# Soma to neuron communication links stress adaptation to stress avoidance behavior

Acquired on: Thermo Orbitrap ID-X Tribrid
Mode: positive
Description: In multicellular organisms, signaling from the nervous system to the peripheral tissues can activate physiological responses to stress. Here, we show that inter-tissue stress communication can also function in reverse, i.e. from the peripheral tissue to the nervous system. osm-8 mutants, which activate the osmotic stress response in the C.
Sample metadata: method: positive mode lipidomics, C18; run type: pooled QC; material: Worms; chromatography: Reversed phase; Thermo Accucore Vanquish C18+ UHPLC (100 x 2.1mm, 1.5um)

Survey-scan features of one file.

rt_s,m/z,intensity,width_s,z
1230,1003.9081,1.5e5,9,-
1231,926.8157,1.5e6,20,1
1231,689.6799,1.3e6,6,1
1231,682.6703,9.5e5,8,1
1231,732.7221,6.9e5,6,-
1231,438.3786,4.5e5,70,-
1231,522.3269,2.2e5,30,-
1231,862.6966,1.7e5,12,-
1233,752.7486,8.8e5,8,1
1233,823.6782,6.9e5,8,1
1233,899.7095,2.8e5,15,1
1233,875.7092,2.1e5,9,-
1233,492.3163,1.9e5,113,-
1233,527.4344,1.8e5,78,-
1234,849.6934,4.1e5,8,1
1234,483.4081,2.0e5,47,-
1234,571.4607,1.7e5,92,-
1236,838.7849,1.3e6,6,1
1236,518.3320,2.1e5,61,-
1236,400.2691,2.1e5,64,-
1236,870.8076,1.7e5,6,-
1238,913.7239,4.8e5,5,1
1238,666.6382,4.6e5,12,-
1238,811.6790,4.4e5,8,1
1238,863.7084,3.1e5,8,-
1238,394.3524,1.7e5,11,-
1239,734.7017,1.3e6,6,1
1239,1018.8787,1.1e6,6,1
1239,749.7149,5.6e5,9,-
1239,837.6926,4.4e5,15,1
1239,832.6865,3.5e5,9,-
1241,825.6941,5.5e5,8,-
1241,976.8312,3.5e5,17,1
1241,474.3057,1.7e5,41,-
1242,705.6753,1.7e6,5,-
1242,901.7247,2.9e5,14,-
1242,799.6774,2.7e5,12,-
1242,424.3630,2.4e5,31,-
1242,460.2901,1.8e5,34,-
1242,564.3740,1.6e5,14,-
1242,444.3316,1.6e5,26,-
1244,748.7172,1.0e6,6,-
1244,672.5253,2.4e5,26,-
1244,688.5201,1.9e5,64,-
1244,404.3003,1.8e5,9,-
1245,720.7224,1.2e6,5,1
1245,805.8202,5.6e5,5,-
1245,851.7094,5.2e5,12,1
1245,766.7640,4.0e5,8,-
1248,765.5769,5.7e5,12,-
1248,628.4991,3.0e5,345,-
1248,877.7247,2.9e5,9,-
1248,263.2691,1.9e5,66,-
1248,502.3160,1.6e5,28,-
1251,964.8317,1.6e6,8,1
1251,1020.8947,1.3e6,6,1
1251,615.4870,2.2e5,25,-
1251,752.7455,1.9e5,11,-
1251,659.5132,1.7e5,9,-
1253,962.8160,1.7e6,9,1
1253,839.7095,8.0e5,6,1
1254,694.6705,7.4e5,6,-
1254,695.6739,5.5e5,6,-
1254,549.4873,3.3e5,6,-
1254,557.4453,1.6e5,38,-
1256,881.8355,1.3e6,9,1
1256,736.7176,1.2e6,6,-
1256,1008.8928,1.2e6,15,1
1256,853.7250,6.2e5,5,-
1256,896.8524,3.8e5,17,-
1256,827.7089,1.7e5,9,-
1259,865.7255,5.1e5,5,1
1259,575.5030,4.2e5,11,1
1259,1023.9125,3.5e5,11,-
1259,563.5029,1.5e5,17,-
1261,874.7405,1.2e6,8,-
1261,879.7405,6.5e5,6,-
1262,716.5518,1.5e5,12,-
1265,895.8507,1.0e6,8,-
1267,1010.9101,9.4e5,9,1
1267,867.7399,5.0e5,5,-
1268,909.8668,1.1e6,9,1
1268,967.8505,7.7e5,9,-
1268,881.7556,5.4e5,9,-
1268,329.2467,1.9e5,34,-
1270,979.8497,2.4e5,17,-
1270,432.2953,2.0e5,25,-
1271,953.8586,3.5e5,6,-
1271,908.8051,2.5e5,9,1
1273,907.7710,5.3e5,6,1
1273,896.8055,4.0e5,11,1
1274,1012.9261,1.8e6,8,1
1276,1026.9415,8.6e5,15,1
1276,910.8214,5.3e5,8,-
1276,884.8055,2.3e5,9,-
1276,922.7909,1.9e5,9,-
1277,966.8472,1.2e6,8,-
1277,923.8827,9.5e5,11,-
1277,937.8952,9.1e5,17,1
1277,896.7753,3.9e5,5,-
